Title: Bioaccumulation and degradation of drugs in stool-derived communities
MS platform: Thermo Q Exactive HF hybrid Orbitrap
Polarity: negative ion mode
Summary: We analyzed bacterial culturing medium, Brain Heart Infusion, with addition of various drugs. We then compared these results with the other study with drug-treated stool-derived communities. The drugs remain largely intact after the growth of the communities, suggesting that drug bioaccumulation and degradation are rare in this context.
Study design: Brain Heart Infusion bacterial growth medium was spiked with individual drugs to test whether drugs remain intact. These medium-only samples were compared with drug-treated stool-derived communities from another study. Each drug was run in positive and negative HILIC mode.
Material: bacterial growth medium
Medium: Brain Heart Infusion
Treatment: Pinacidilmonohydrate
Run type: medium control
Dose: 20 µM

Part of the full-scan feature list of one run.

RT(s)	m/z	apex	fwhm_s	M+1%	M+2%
105	313.199	1.7e5	4	-	-
105	173.926	1.4e5	8	-	-
105	366.014	8.0e5	5	19	-
105	136.991	5.2e5	6	-	-
105	298.997	4.8e5	4	-	-
105	526.227	4.8e5	4	-	-
105	426.245	3.0e5	7	-	-
105	211.028	2.8e5	3	-	-
105	412.020	2.8e5	5	44	-
105	314.136	2.5e5	4	-	-
105	263.104	2.3e5	5	-	-
105	247.039	2.2e5	2	-	-
105	202.018	2.2e5	3	-	-
105	192.033	2.1e5	5	-	-
105	290.034	2.1e5	4	-	-
105	233.154	2.1e5	27	-	-
105	252.088	2.0e5	11	-	-
105	190.072	2.0e5	4	-	-
105	595.285	2.0e5	3	-	-
105	187.018	1.8e5	5	-	-
105	373.123	1.8e5	5	-	-
105	352.048	1.7e5	4	-	-
105	617.230	1.6e5	8	-	-
105	167.001	1.5e5	3	-	-
105	279.060	1.4e5	4	-	-
105	211.018	1.3e5	2	-	-
106	358.144	4.9e5	3	19	-
106	428.143	3.2e5	3	-	-
106	453.211	2.2e5	3	-	-
106	349.075	2.1e5	6	-	-
106	542.201	2.0e5	2	-	-
106	134.019	1.9e5	2	-	-
106	425.143	1.9e5	5	-	-
106	174.023	1.9e5	6	-	-
106	175.024	1.5e5	4	-	-
106	134.076	1.5e5	4	-	-
106	190.017	1.4e5	9	-	-
106	356.183	1.3e5	2	-	-
106	75.008	1.0e6	2	-	-
106	328.188	9.0e5	6	-	-
106	290.115	6.0e5	3	19	-
106	368.183	1.6e5	4	-	-
107	89.024	1.6e6	3	-	-
107	348.178	4.2e5	3	-	-
107	336.120	2.6e5	3	-	-
107	405.115	1.8e5	3	-	-
107	333.094	1.6e5	2	-	-
107	339.065	1.5e5	2	-	-
107	369.140	1.3e5	3	-	-
107	356.122	5.2e5	7	-	-
107	360.178	1.8e5	3	-	-
107	173.104	1.4e5	9	-	-
108	162.042	3.6e5	4	-	-
108	294.029	2.3e5	4	-	-
108	338.110	2.0e5	3	-	-
108	250.057	3.0e5	3	-	-
108	204.051	2.6e5	3	-	-
108	262.091	1.5e5	4	-	-
108	404.183	1.5e5	4	35	-
109	89.024	1.5e6	9	-	-
109	146.938	1.2e6	20	-	-
109	186.113	9.0e5	6	11	-
109	116.071	8.5e5	3	-	-
109	165.078	5.9e5	3	8	-
109	309.102	2.6e5	3	-	-
109	102.948	2.2e5	13	-	-
109	280.068	1.9e5	3	-	-
109	184.074	1.6e5	4	-	-
109	282.156	1.5e5	3	-	-
109	211.083	1.5e5	3	-	-
109	224.114	5.8e5	3	7	-
109	312.167	1.8e5	2	-	-
109	212.104	1.4e5	4	-	-
109	319.078	5.5e5	4	-	-
109	245.078	5.4e5	3	-	-
109	350.144	2.1e5	3	-	-
109	254.125	2.0e5	3	-	-
109	233.078	1.4e5	4	-	-
109	424.209	1.4e5	3	-	-
110	143.046	1.0e6	3	7	-
110	241.083	5.3e5	8	12	-
110	169.061	1.8e5	4	-	-
110	330.079	1.6e5	3	-	-
110	425.241	1.1e6	9	-	-
110	184.061	6.9e5	3	9	-
110	313.114	4.4e5	4	-	-
110	376.209	1.3e5	3	-	-
111	745.358	8.1e5	4	46	-
111	255.072	5.6e5	4	-	-
111	99.044	4.4e5	4	-	-
111	275.039	4.0e5	4	-	-
111	245.114	2.7e5	4	-	-
111	261.088	2.6e5	3	-	-
111	197.056	1.8e5	4	-	-
111	298.055	1.8e5	2	-	-
111	244.130	1.3e5	3	-	-
111	215.049	3.3e5	3	-	-
111	174.933	2.3e5	5	-	-
111	494.201	1.5e5	4	-	-
112	101.004	1.6e5	6	-	-
